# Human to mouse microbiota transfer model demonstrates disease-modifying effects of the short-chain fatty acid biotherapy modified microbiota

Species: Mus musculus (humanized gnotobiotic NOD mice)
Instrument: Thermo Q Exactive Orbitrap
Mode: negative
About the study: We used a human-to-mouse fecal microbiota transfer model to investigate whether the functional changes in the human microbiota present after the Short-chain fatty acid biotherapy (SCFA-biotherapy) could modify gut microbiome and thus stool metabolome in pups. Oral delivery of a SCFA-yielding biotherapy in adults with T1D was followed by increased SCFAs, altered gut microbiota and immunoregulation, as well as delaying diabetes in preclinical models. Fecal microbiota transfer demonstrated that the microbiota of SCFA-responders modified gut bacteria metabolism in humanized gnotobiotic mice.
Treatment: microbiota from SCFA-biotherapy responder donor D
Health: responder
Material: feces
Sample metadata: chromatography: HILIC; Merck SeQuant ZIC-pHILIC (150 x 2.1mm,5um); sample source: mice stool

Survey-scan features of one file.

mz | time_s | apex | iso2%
201.0385 | 875 | 1.0e6 | -
146.0224 | 875 | 8.4e5 | -
206.0665 | 875 | 5.3e5 | -
215.1145 | 875 | 4.4e5 | -
288.0705 | 875 | 3.8e5 | -
428.1398 | 875 | 3.2e5 | -
367.1044 | 876 | 1.0e6 | -
314.1003 | 876 | 7.1e5 | -
301.1032 | 876 | 5.2e5 | -
998.3059 | 876 | 3.4e5 | -
286.1049 | 877 | 4.1e5 | -
245.0285 | 877 | 4.0e5 | -
188.9860 | 877 | 3.4e5 | -
233.0772 | 877 | 3.2e5 | -
619.1060 | 878 | 1.0e6 | -
285.0281 | 878 | 8.4e5 | -
225.0611 | 878 | 6.6e5 | -
154.0509 | 878 | 5.7e5 | -
416.1190 | 878 | 3.9e5 | -
164.0714 | 879 | 1.7e6 | -
242.0513 | 879 | 1.3e6 | -
247.0458 | 879 | 6.3e5 | -
327.1132 | 879 | 5.5e5 | -
215.0237 | 879 | 5.3e5 | -
178.0176 | 879 | 3.2e5 | -
314.1352 | 879 | 3.1e6 | -
270.0608 | 879 | 9.8e5 | -
415.1719 | 879 | 5.0e5 | -
252.0528 | 879 | 3.9e5 | -
695.2600 | 879 | 3.7e5 | -
357.1769 | 879 | 3.6e5 | -
216.0508 | 880 | 2.4e6 | -
223.1084 | 880 | 1.6e6 | -
210.0401 | 880 | 9.0e5 | -
344.1106 | 880 | 5.9e5 | -
414.1615 | 880 | 4.5e5 | -
501.1447 | 880 | 4.0e5 | -
391.1348 | 881 | 1.1e6 | -
201.0594 | 881 | 4.6e5 | -
311.0553 | 882 | 7.9e5 | -
458.1505 | 882 | 5.1e5 | -
366.1048 | 882 | 5.0e5 | -
259.0122 | 882 | 4.9e5 | -
414.1260 | 882 | 4.7e5 | -
227.0224 | 882 | 4.7e5 | -
383.1554 | 882 | 3.5e5 | -
202.0829 | 883 | 1.2e6 | -
228.1183 | 883 | 9.7e5 | -
222.9912 | 883 | 7.5e5 | -
186.0509 | 883 | 5.3e5 | -
407.1771 | 883 | 3.3e5 | -
188.1119 | 883 | 3.2e5 | -
94.9803 | 884 | 2.5e6 | -
241.0351 | 884 | 1.4e6 | -
292.0492 | 884 | 3.2e5 | -
244.0821 | 885 | 9.9e5 | -
87.0083 | 885 | 7.0e5 | -
132.0664 | 885 | 6.3e5 | -
446.1774 | 885 | 6.2e5 | -
312.1196 | 885 | 5.2e5 | -
208.0201 | 885 | 4.7e5 | -
291.1193 | 885 | 3.7e5 | -
260.0885 | 885 | 3.7e5 | -
187.1083 | 886 | 3.2e6 | -
299.0403 | 886 | 1.8e6 | -
225.0069 | 886 | 1.2e6 | -
259.0817 | 886 | 8.8e5 | -
231.0506 | 886 | 8.0e5 | -
249.0616 | 886 | 6.9e5 | -
347.1207 | 886 | 6.3e5 | -
501.0949 | 886 | 6.2e5 | -
153.0553 | 886 | 5.4e5 | -
394.1717 | 886 | 5.0e5 | -
279.0171 | 886 | 3.7e5 | -
161.0560 | 887 | 7.7e5 | -
420.1325 | 887 | 4.5e5 | -
271.0569 | 888 | 1.6e6 | -
213.0164 | 888 | 1.5e6 | -
227.1035 | 888 | 6.8e5 | -
201.0071 | 888 | 4.1e5 | -
458.1451 | 889 | 8.1e5 | -
290.1000 | 889 | 6.6e5 | -
430.1930 | 889 | 3.8e5 | -
92.0472 | 889 | 3.7e5 | -
431.1773 | 889 | 3.4e5 | -
269.0883 | 889 | 3.4e5 | -
287.0766 | 889 | 3.3e6 | -
299.1355 | 889 | 3.3e6 | -
348.0910 | 889 | 1.9e6 | -
361.1230 | 889 | 1.2e6 | -
276.0720 | 889 | 9.4e5 | -
269.0659 | 889 | 5.5e5 | -
325.0341 | 889 | 4.9e5 | -
137.0241 | 889 | 4.4e5 | -
94.9803 | 890 | 2.9e6 | -
419.1303 | 890 | 2.0e6 | -
610.0941 | 890 | 1.1e6 | -
129.0385 | 890 | 1.1e6 | -
245.0773 | 890 | 1.1e6 | -
257.1251 | 890 | 1.0e6 | -
199.0609 | 890 | 6.9e5 | -
319.0660 | 890 | 6.7e5 | -
280.0926 | 890 | 6.6e5 | -
243.0173 | 890 | 5.3e5 | -
317.0862 | 890 | 3.9e5 | -
272.1245 | 890 | 3.9e5 | -
291.0711 | 890 | 3.8e5 | -
459.1731 | 890 | 3.6e5 | -
337.0770 | 890 | 3.4e5 | -
251.0555 | 890 | 3.3e5 | -
146.0335 | 891 | 2.7e6 | -
232.0456 | 891 | 2.5e6 | -
265.0824 | 891 | 1.8e6 | -
244.0453 | 891 | 1.2e6 | -
415.1821 | 891 | 8.6e5 | -
228.0511 | 891 | 8.6e5 | -
331.0456 | 891 | 7.5e5 | -
354.1034 | 891 | 5.8e5 | -
287.0342 | 891 | 4.9e5 | -
225.1241 | 891 | 3.7e5 | -
147.0428 | 892 | 1.4e6 | -
186.0258 | 892 | 1.2e6 | -
329.1097 | 892 | 1.1e6 | -
290.0698 | 892 | 9.4e5 | -
184.0612 | 892 | 9.3e5 | -
181.0137 | 892 | 8.6e5 | -
305.1065 | 892 | 7.1e5 | -
461.1876 | 892 | 6.4e5 | -
249.0508 | 892 | 5.1e5 | -
356.1192 | 892 | 4.4e5 | -
204.0874 | 892 | 4.1e5 | -
451.1563 | 892 | 3.8e5 | -
299.0787 | 892 | 3.8e5 | -
417.1610 | 892 | 3.6e5 | -
316.0669 | 892 | 3.5e5 | -
430.2295 | 892 | 3.5e5 | -
152.0593 | 893 | 2.2e6 | -
224.0671 | 893 | 2.1e6 | -
202.0029 | 893 | 1.5e6 | -
290.0868 | 893 | 9.7e5 | -
184.0013 | 893 | 8.9e5 | -
335.1453 | 893 | 7.5e5 | -
297.1451 | 893 | 5.5e5 | -
337.0617 | 893 | 5.4e5 | -
318.0821 | 893 | 4.9e5 | -
241.0019 | 893 | 4.8e5 | -
471.1815 | 893 | 4.3e5 | -
447.1727 | 893 | 3.8e5 | -
453.1016 | 894 | 1.5e6 | -
300.0484 | 894 | 1.4e6 | -
301.0528 | 894 | 1.2e6 | -
293.0987 | 894 | 8.2e5 | -
303.0711 | 894 | 7.8e5 | -
486.1124 | 894 | 5.4e5 | -
300.1388 | 894 | 5.2e5 | -
209.0451 | 894 | 4.1e5 | -
311.0980 | 894 | 3.8e5 | -
328.0310 | 894 | 3.7e5 | -
146.0576 | 895 | 2.6e6 | -
246.0612 | 895 | 1.9e6 | -
146.0296 | 895 | 1.8e6 | -
297.0823 | 895 | 1.2e6 | -
207.0506 | 895 | 1.0e6 | -
290.0449 | 895 | 5.4e5 | -
240.0182 | 895 | 4.5e5 | -
288.0817 | 895 | 4.3e5 | -
397.1460 | 895 | 3.7e5 | -
219.1748 | 895 | 3.6e5 | -
110.0244 | 895 | 3.3e5 | -
283.1046 | 895 | 3.3e5 | -
358.0886 | 895 | 3.2e5 | -
227.0665 | 895 | 3.2e5 | -
129.0191 | 896 | 5.6e5 | -
475.0828 | 896 | 4.4e5 | -
389.1671 | 896 | 3.4e5 | -
146.0552 | 897 | 2.0e6 | -
146.0689 | 897 | 2.0e6 | -
150.0226 | 897 | 1.9e6 | -
146.0617 | 897 | 1.8e6 | -
270.1092 | 897 | 6.7e5 | -
188.0672 | 897 | 3.5e5 | -
132.0375 | 897 | 3.5e5 | -
231.0613 | 897 | 3.4e5 | -
263.0596 | 898 | 9.9e5 | -
310.0562 | 898 | 3.6e5 | -
347.1562 | 899 | 5.6e5 | -
327.0928 | 900 | 2.6e6 | -
146.0650 | 900 | 2.1e6 | -
308.0982 | 900 | 1.9e6 | -
273.0609 | 900 | 1.7e6 | -
146.0222 | 900 | 9.7e5 | -
510.1418 | 900 | 8.9e5 | -
152.0723 | 900 | 8.9e5 | -
188.1035 | 900 | 8.8e5 | -
236.0229 | 900 | 6.5e5 | -
355.1502 | 900 | 5.6e5 | -
280.1045 | 900 | 5.4e5 | -
272.1441 | 900 | 5.1e5 | -
516.1560 | 900 | 1.1e6 | -
219.0505 | 900 | 9.0e5 | -
